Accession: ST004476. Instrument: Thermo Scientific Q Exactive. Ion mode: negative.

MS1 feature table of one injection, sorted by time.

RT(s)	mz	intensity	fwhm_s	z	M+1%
163	297.614	1.9e5	5	-	-
163	268.080	1.6e5	3	-	-
163	351.218	1.6e5	12	-	-
163	363.146	1.5e5	10	-	-
163	503.207	1.2e5	2	-	-
163	118.918	1.2e5	11	-	-
163	311.169	1.1e5	12	-	-
163	96.977	2.4e5	14	-	-
163	467.103	2.1e5	4	-	-
163	101.981	2.1e5	8	-	-
163	288.619	1.1e5	5	-	-
163	159.103	1.1e5	8	-	-
164	297.118	7.0e5	5	-	-
164	165.894	3.0e5	6	-	-
164	172.958	2.7e5	12	-	-
164	131.071	2.6e5	5	-	-
164	436.141	1.9e5	4	-	-
164	359.207	1.5e5	8	-	-
164	304.614	1.2e5	8	-	-
164	130.095	1.2e5	5	-	-
164	261.070	1.1e5	2	-	-
164	105.989	3.4e5	16	-	-
164	166.040	2.4e5	6	-	-
164	271.228	1.9e5	6	-	-
164	385.093	1.3e5	4	-	-
164	227.129	1.2e5	12	-	-
164	375.239	1.1e5	6	-	-
164	254.058	1.1e5	7	-	-
164	120.020	1.0e5	11	-	-
164	93.034	4.3e5	7	-	-
164	137.024	3.0e5	8	-	-
164	231.992	2.4e5	5	-	-
164	136.040	2.2e5	7	-	-
164	594.240	2.1e5	4	-	-
164	192.078	1.6e5	15	-	-
164	299.120	1.2e5	4	-	-
164	76.970	4.5e5	61	-	-
164	329.190	4.4e5	4	-	-
164	389.036	3.6e5	3	-	-
164	195.139	1.5e5	7	-	-
164	254.882	1.3e5	7	-	-
164	531.282	1.2e5	5	-	-
164	227.059	1.2e5	4	-	-
165	494.333	2.9e5	5	-	-
165	163.896	2.8e5	7	-	-
165	226.061	1.4e5	4	-	-
165	108.022	1.6e5	7	-	-
165	511.263	1.4e5	4	-	-
165	162.112	1.4e5	12	-	-
165	252.884	1.1e5	4	-	-
165	431.337	7.0e5	5	1	27
165	389.050	3.6e5	3	1	23
165	110.025	1.1e5	12	-	-
165	345.264	1.1e5	4	-	-
166	237.077	5.2e5	5	-	-
166	405.286	5.0e5	6	1	23
166	439.282	1.2e5	4	-	-
166	550.245	1.1e5	4	-	-
166	154.014	2.4e5	10	-	-
166	96.009	1.8e5	14	-	-
166	167.035	1.6e5	9	-	-
166	175.025	1.6e5	7	-	-
166	92.025	1.3e5	17	-	-
166	239.129	1.2e5	9	-	-
166	111.020	1.2e5	89	-	-
166	489.251	1.1e5	5	-	-
166	325.184	1.1e5	9	-	-
166	307.158	7.7e5	6	1	17
166	122.033	4.4e5	10	-	-
166	506.219	3.4e5	5	1	30
166	109.041	3.2e5	13	-	-
166	485.230	2.1e5	4	1	47
166	479.374	2.0e5	5	1	36
166	91.030	1.8e5	3	-	-
166	82.030	1.6e5	12	-	-
166	175.124	1.6e5	14	-	-
166	388.064	1.4e5	3	-	-
166	82.041	1.4e5	1	-	-
166	260.034	1.3e5	3	-	-
166	265.127	1.3e5	4	-	-
166	97.041	1.2e5	8	-	-
166	287.150	1.2e5	11	-	-
167	277.155	8.6e5	5	-	-
167	483.232	2.6e5	4	-	-
167	215.165	1.7e5	7	-	-
167	241.039	1.2e5	4	-	-
167	345.192	1.2e5	7	-	-
167	466.302	5.4e5	5	1	25
167	488.247	3.6e5	5	-	-
167	485.249	1.7e5	6	2	66
167	577.374	1.6e5	9	1	39
167	356.157	1.1e5	5	-	-
167	160.077	1.0e5	4	-	-
168	923.504	5.1e5	5	1	53
168	421.259	3.4e5	5	1	27
168	181.091	1.8e5	14	-	-
168	174.059	1.7e5	4	-	-
168	490.263	1.4e5	5	-	-
168	474.758	1.1e5	6	-	-
168	83.025	8.1e5	1	-	-
168	81.046	3.6e5	16	-	-
168	264.625	3.0e5	5	-	-
168	313.238	2.1e5	5	-	-
168	340.185	1.9e5	5	2	52
168	84.009	1.8e5	12	-	-
168	113.024	1.7e5	17	-	-
168	185.118	1.5e5	13	-	-
168	278.159	1.4e5	5	-	-
168	448.217	1.4e5	5	-	-
168	464.247	1.1e5	6	-	-
168	579.390	1.1e5	5	-	-
168	264.073	1.1e5	4	-	-
168	116.051	1.1e5	5	-	-
168	95.980	3.7e5	60	-	-
168	157.050	1.2e5	13	-	-
168	475.263	1.1e5	3	-	-
169	100.004	9.0e5	6	-	-
169	157.087	2.0e5	20	-	-
169	478.226	1.9e5	5	-	-
169	96.045	1.6e5	11	-	-
169	925.515	1.2e5	6	-	-
169	474.256	2.2e5	6	-	-
169	448.241	2.0e5	5	2	48
169	599.262	1.4e5	6	-	-
169	297.170	1.3e5	13	-	-
169	146.025	7.1e5	5	1	10
169	140.035	2.1e5	13	-	-
169	116.080	2.1e5	5	-	-
169	513.917	2.0e5	5	-	-
169	580.256	1.2e5	5	-	-
169	327.057	1.1e5	10	-	-
170	467.155	7.7e5	9	1	27
170	478.188	2.6e5	5	-	-
170	514.651	2.5e5	3	-	-
170	184.025	2.3e5	13	-	-
170	513.899	1.9e5	3	1	42
170	183.102	1.4e5	8	-	-
170	534.250	1.4e5	5	-	-
170	187.134	5.8e5	5	-	-
170	299.026	1.5e5	4	-	-
170	883.532	1.1e5	5	-	-
170	885.548	3.4e5	5	1	55
170	514.660	2.7e5	6	1	28
170	536.265	1.9e5	5	-	-
170	361.223	1.6e5	9	-	-
170	461.182	1.4e5	5	-	-
170	518.284	1.3e5	6	-	-
170	171.103	5.7e5	8	-	-
170	857.517	3.4e5	5	1	47
170	150.056	2.5e5	5	-	-
170	118.041	1.6e5	7	-	-
170	241.108	1.3e5	5	-	-
171	186.103	1.7e5	18	-	-
171	347.207	1.7e5	6	-	-
171	503.707	1.1e5	6	-	-
171	159.064	4.8e5	12	-	-
171	209.045	4.2e5	4	-	-
171	194.057	1.6e5	6	-	-
171	113.061	1.4e5	14	-	-
171	178.027	1.2e5	3	-	-
172	271.625	2.1e5	7	-	-
172	293.143	2.1e5	5	-	-
172	166.062	2.0e5	7	-	-
172	99.045	1.8e5	11	-	-
172	141.021	1.7e5	12	-	-
172	367.212	1.4e5	9	-	-
172	243.171	1.3e5	5	-	-
172	287.223	1.2e5	6	-	-
172	391.192	4.6e5	3	1	25
172	260.104	2.3e5	5	-	-
172	357.061	2.1e5	4	-	-
172	452.173	1.6e5	3	-	-
172	591.354	1.5e5	4	-	-
172	339.145	8.9e5	4	1	15
172	471.118	4.3e5	3	1	26
172	206.082	2.9e5	5	-	-
172	263.140	1.9e5	4	-	-
172	338.120	1.8e5	3	-	-
172	762.507	1.7e5	3	1	38
172	359.166	1.2e5	3	-	-
173	526.165	8.8e5	4	1	30
173	339.652	2.7e5	5	-	-
173	333.192	2.4e5	5	-	-
173	449.198	2.2e5	3	1	25
173	510.696	2.1e5	6	2	57
173	408.185	1.5e5	3	-	-
173	148.077	1.4e5	4	-	-
173	200.050	1.2e5	6	-	-
173	119.947	1.2e5	2	-	-
173	160.044	3.5e5	4	-	-
173	412.217	1.8e5	4	-	-
173	319.027	1.3e5	3	-	-
173	572.243	1.2e5	3	-	-
173	340.660	1.6e5	4	2	43
173	425.154	1.5e5	3	-	-
174	584.356	3.4e5	6	1	36
174	228.044	2.3e5	3	-	-
174	604.322	2.2e5	6	-	-
174	174.056	2.0e5	4	-	-
174	147.066	5.5e5	4	-	-
174	393.278	3.8e5	4	1	25
174	285.207	1.6e5	3	-	-
174	439.283	1.5e5	5	-	-
174	97.066	1.4e5	5	-	-
174	363.202	1.3e5	6	-	-
174	511.704	8.6e5	4	2	64
174	98.025	5.9e5	38	-	-
174	319.176	3.6e5	5	-	-
174	331.143	3.2e5	3	2	30
174	317.161	3.1e5	5	-	-
174	229.156	3.1e5	4	-	-
174	342.097	2.9e5	2	2	35
174	167.061	2.6e5	4	-	-
174	888.574	1.7e5	5	-	-
174	620.336	1.5e5	3	-	-
174	354.134	1.5e5	2	-	-
174	485.092	1.4e5	4	-	-
174	245.139	1.3e5	4	-	-
174	299.186	1.1e5	8	-	-
174	840.575	4.2e5	7	1	50
174	305.160	4.1e5	5	-	-
174	449.173	3.3e5	5	1	27
174	568.268	2.9e5	5	1	29
174	172.098	2.7e5	4	-	-
174	204.066	2.2e5	5	-	-
174	377.218	1.4e5	5	-	-
174	375.122	1.1e5	3	-	-
175	159.056	5.0e5	4	-	-
175	816.531	4.9e5	7	-	-
175	478.294	4.3e5	5	-	-
175	231.077	4.1e5	4	1	17
175	462.286	3.9e5	5	1	28
175	178.051	3.2e5	4	-	-
175	685.201	3.2e5	4	1	51
175	864.575	2.9e5	7	1	58
175	595.289	2.3e5	4	-	-
175	440.163	2.0e5	3	-	-
175	544.268	1.9e5	5	-	-
175	351.102	1.9e5	4	-	-
175	506.325	1.7e5	5	-	-
175	258.055	1.4e5	6	-	-
175	257.176	1.4e5	4	-	-
175	435.202	1.4e5	4	-	-
175	460.271	1.2e5	4	-	-
175	484.364	1.2e5	4	-	-
175	496.269	1.1e5	5	-	-
175	190.051	1.1e5	5	-	-
175	464.302	7.3e5	5	1	33
175	524.299	6.5e5	5	1	31
175	307.112	6.3e5	5	1	20
175	224.068	4.1e5	4	-	-
175	661.276	3.9e5	5	1	36
175	528.309	3.0e5	5	1	36
175	568.362	2.6e5	5	1	27
175	158.082	2.0e5	4	-	-
175	504.309	2.0e5	5	-	-
175	643.289	2.0e5	5	1	40
175	458.349	1.7e5	5	-	-
175	443.164	1.6e5	4	-	-
175	241.030	1.3e5	5	-	-
175	411.158	1.2e5	4	-	-
175	697.356	1.1e5	4	-	-
175	387.079	1.1e5	4	-	-
175	557.302	1.7e5	4	-	-
175	498.264	1.7e5	4	1	39
175	597.305	1.3e5	4	-	-
176	149.001	4.2e5	4	-	-
176	239.033	3.9e5	4	-	-
176	476.278	3.2e5	5	1	30
176	123.949	2.7e5	12	-	-
176	544.317	2.2e5	4	1	31
176	628.362	1.9e5	5	-	-
176	571.288	1.7e5	4	-	-
176	517.989	1.3e5	12	-	-
176	335.171	1.3e5	3	-	-
176	123.902	1.2e5	4	-	-
176	508.341	4.8e5	5	1	25
176	301.982	4.5e5	12	-	-
176	462.989	3.9e5	12	1	17
176	632.301	2.4e5	6	1	51
176	409.986	2.2e5	7	-	-
176	214.988	2.1e5	4	-	-
176	407.989	1.9e5	6	-	-
176	864.530	1.7e5	6	1	68
176	458.139	1.4e5	4	-	-
176	479.298	1.2e5	4	-	-
176	470.281	1.2e5	4	-	-
176	552.330	1.0e5	5	-	-
176	248.979	3.8e5	13	-	-
176	246.982	2.6e5	12	-	-
176	354.986	2.5e5	10	-	-
176	818.530	2.1e5	7	1	40
176	792.532	1.8e5	8	1	48
176	106.923	1.5e5	12	-	-
176	358.980	1.4e5	7	-	-
176	411.983	1.4e5	9	-	-
176	533.120	1.2e5	5	-	-
177	303.980	3.8e5	12	-	-
177	840.531	3.6e5	7	1	54
177	460.992	3.0e5	12	-	-
177	250.976	2.7e5	12	-	-
177	125.946	2.5e5	12	-	-
177	817.534	2.5e5	7	-	-
177	299.985	2.4e5	12	-	-
177	305.977	1.8e5	11	-	-
177	816.575	1.5e5	7	-	-
177	303.013	1.3e5	9	-	-
177	562.336	1.3e5	4	-	-
177	540.331	1.1e5	5	-	-
177	87.973	7.0e5	12	-	-
177	89.970	4.7e5	13	-	-
177	356.983	2.5e5	11	-	-
177	108.920	1.6e5	12	-	-
177	355.984	1.1e5	11	-	-
183	199.970	1.7e5	12	-	-
183	328.484	1.4e5	11	-	-
183	197.973	7.6e5	12	-	-
183	466.983	1.3e5	11	-	-
183	200.931	1.5e5	11	-	-
183	330.481	1.4e5	11	-	-
183	198.934	1.2e5	10	-	-
184	144.970	4.4e5	12	-	-
184	515.992	1.4e5	12	-	-
184	329.483	1.4e5	11	-	-
184	99.009	1.7e5	44	-	-
185	131.035	1.2e5	14	-	-
188	531.123	1.8e5	8	-	-
188	241.073	3.2e5	9	1	14
188	113.024	1.1e5	69	-	-
188	122.025	1.2e5	1	-	-
189	442.144	1.9e5	5	1	24
189	533.120	1.6e5	6	1	31
189	258.055	1.3e5	15	-	-
189	164.836	4.4e5	8	-	-
189	201.802	3.7e5	8	-	-
189	193.815	1.7e5	9	-	-
189	155.866	1.7e5	15	-	-
190	108.996	2.9e5	21	-	-
190	136.877	1.4e5	20	-	-
190	95.025	7.0e5	22	-	-
190	408.174	6.5e5	7	1	9
190	515.102	3.7e5	12	-	-
190	103.040	1.7e5	33	-	-
190	378.133	1.4e5	9	-	-
190	166.984	1.3e5	29	-	-
190	317.161	1.3e5	11	-	-
190	146.966	1.2e5	17	-	-
191	169.017	1.8e5	29	-	-
191	130.087	1.7e5	55	-	-
191	113.022	1.4e5	17	-	-
191	201.025	1.3e5	13	-	-
191	224.067	3.7e5	14	-	-
191	220.971	1.7e5	29	-	-
192	119.947	2.7e5	17	-	-
193	156.991	3.4e5	31	-	-
193	153.869	2.5e5	15	-	-
193	184.927	1.5e5	12	-	-
193	122.025	1.3e5	6	-	-
194	118.970	1.5e5	29	-	-
194	162.842	3.1e5	14	-	-
194	164.839	2.7e5	14	-	-
195	99.006	3.0e5	21	-	-
195	92.975	2.1e5	50	-	-
195	116.973	4.3e5	30	-	-
195	209.949	1.6e5	12	-	-
197	157.908	2.1e5	10	1	16
197	130.889	1.6e5	12	-	-
197	122.025	1.1e5	2	-	-
198	128.892	1.5e5	11	-	-
198	155.911	2.9e5	11	-	-
198	214.988	1.5e5	16	-	-
199	96.922	4.3e5	35	-	-
199	182.930	3.4e5	12	-	-
199	278.975	1.2e5	15	-	-
199	208.934	8.4e5	14	-	-
199	312.908	1.8e5	17	1	25
199	332.916	1.7e5	20	1	19
199	250.981	1.4e5	14	-	-
199	268.801	1.3e5	15	-	-
199	172.958	1.1e5	19	-	-
200	330.919	4.0e5	20	-	-
200	210.931	3.4e5	14	-	-
200	276.978	2.7e5	16	-	-
200	110.899	1.4e5	60	-	-
200	97.041	1.2e5	21	-	-
201	179.038	6.1e5	1	-	-
201	74.962	1.6e5	21	-	-
201	173.004	5.3e5	20	-	-
201	175.001	2.1e5	17	-	-
201	152.884	1.9e5	18	-	-
202	150.887	1.9e5	18	-	-
202	179.038	6.0e5	2	1	7
202	258.921	1.2e5	20	-	-
203	108.902	2.1e5	60	-	-
203	132.900	1.9e5	21	-	-
203	138.875	1.5e5	20	-	-
203	140.919	1.3e5	22	-	-
203	142.917	1.2e5	22	-	-
203	128.999	1.4e5	45	-	-
204	179.038	6.4e5	2	-	-
